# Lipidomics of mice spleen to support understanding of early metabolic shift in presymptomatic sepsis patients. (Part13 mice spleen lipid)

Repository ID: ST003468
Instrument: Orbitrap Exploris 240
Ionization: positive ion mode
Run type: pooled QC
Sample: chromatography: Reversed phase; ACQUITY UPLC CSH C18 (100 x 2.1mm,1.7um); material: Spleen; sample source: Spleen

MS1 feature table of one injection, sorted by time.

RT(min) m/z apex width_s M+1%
1.30 548.386 9.6e5 4 38
1.30 688.521 9.3e5 4 37
1.30 475.297 5.1e5 4 37
1.30 492.324 4.4e5 4 39
1.30 621.476 3.4e5 4 39
1.31 658.510 4.7e5 9 46
1.31 370.295 3.0e5 5 23
1.31 460.297 2.1e5 4 34
1.32 644.495 1.4e6 3 36
1.32 293.248 6.1e5 5 20
1.32 363.311 5.5e5 6 27
1.32 614.484 5.3e5 9 37
1.32 380.337 3.6e5 6 27
1.32 333.241 3.1e5 4 20
1.32 528.391 2.3e5 3 -
1.32 207.174 2.0e5 3 -
1.32 387.209 1.8e5 4 -
1.33 298.347 4.2e5 4 16
1.33 505.268 2.7e5 3 -
1.33 331.224 2.0e5 6 -
1.34 524.334 2.6e5 4 38
1.35 600.468 1.9e6 4 40
1.35 518.322 9.2e5 4 30
1.35 302.305 8.4e5 3 26
1.35 570.458 6.0e5 10 -
1.35 580.292 3.4e5 4 26
1.35 634.291 2.6e5 4 -
1.35 534.296 1.9e5 3 -
1.35 344.228 1.8e5 35 -
1.36 357.240 1.2e6 3 27
1.36 285.221 6.4e5 4 22
1.36 319.284 4.0e5 5 -
1.36 476.373 3.9e5 6 41
1.36 594.377 3.7e5 6 38
1.36 373.214 3.0e5 4 38
1.36 267.211 2.5e5 4 -
1.36 394.332 2.1e5 3 -
1.38 309.242 1.5e6 5 19
1.38 530.324 1.2e6 5 32
1.38 380.316 5.4e5 3 19
1.38 277.216 4.7e5 6 21
1.38 286.310 3.5e5 3 -
1.38 354.300 2.9e5 4 -
1.38 382.332 2.4e5 4 -
1.39 526.431 5.8e5 11 40
1.39 449.079 4.2e5 3 -
1.39 431.068 3.0e5 4 -
1.40 251.047 3.5e5 3 -
1.41 270.315 1.3e6 4 24
1.41 219.174 7.3e5 3 -
1.41 402.358 7.2e5 4 -
1.41 239.149 2.2e5 70 -
1.41 255.944 1.8e5 37 -
1.42 454.293 1.8e6 5 25
1.42 528.392 1.0e6 4 -
1.42 431.086 4.1e5 3 -
1.42 551.381 2.7e5 4 -
1.42 424.288 2.5e5 5 -
1.42 229.001 2.3e5 5 -
1.43 301.058 1.6e6 5 18
1.43 494.173 1.2e6 4 41
1.43 429.089 1.2e6 4 -
1.43 227.022 1.1e6 4 -
1.43 248.059 1.0e6 4 -
1.43 449.116 8.2e5 3 -
1.43 282.050 7.2e5 4 -
1.43 430.089 6.4e5 4 -
1.43 207.033 6.1e5 4 -
1.43 283.048 5.1e5 4 -
1.43 203.086 4.9e5 5 -
1.43 375.096 4.7e5 3 -
1.43 342.337 3.9e5 4 -
1.43 322.078 3.7e5 4 -
1.43 341.108 3.6e5 5 -
1.43 250.038 3.5e5 4 -
1.43 343.263 3.4e5 4 -
1.43 549.374 2.9e5 4 -
1.43 444.368 2.8e5 5 -
1.43 283.030 2.8e5 5 -
1.43 227.040 2.8e5 4 -
1.43 227.451 2.7e5 5 -
1.43 571.461 2.4e5 10 -
1.43 241.074 2.3e5 5 -
1.43 462.147 2.2e5 4 -
1.43 639.037 2.1e5 3 -
1.43 730.531 2.1e5 4 -
1.43 767.160 2.1e5 5 -
1.43 348.228 1.9e5 6 -
1.43 507.169 1.7e5 4 -
1.44 576.332 1.7e6 3 41
1.44 590.348 8.5e5 3 38
1.44 482.405 7.2e5 11 25
1.44 226.042 4.3e5 5 -
1.44 397.201 4.0e5 4 -
1.44 214.918 3.7e5 81 -
1.44 618.379 3.6e5 3 -
1.44 552.196 2.6e5 5 -
1.44 489.107 2.5e5 4 -
1.44 524.164 2.3e5 3 -
1.44 632.395 2.3e5 5 -
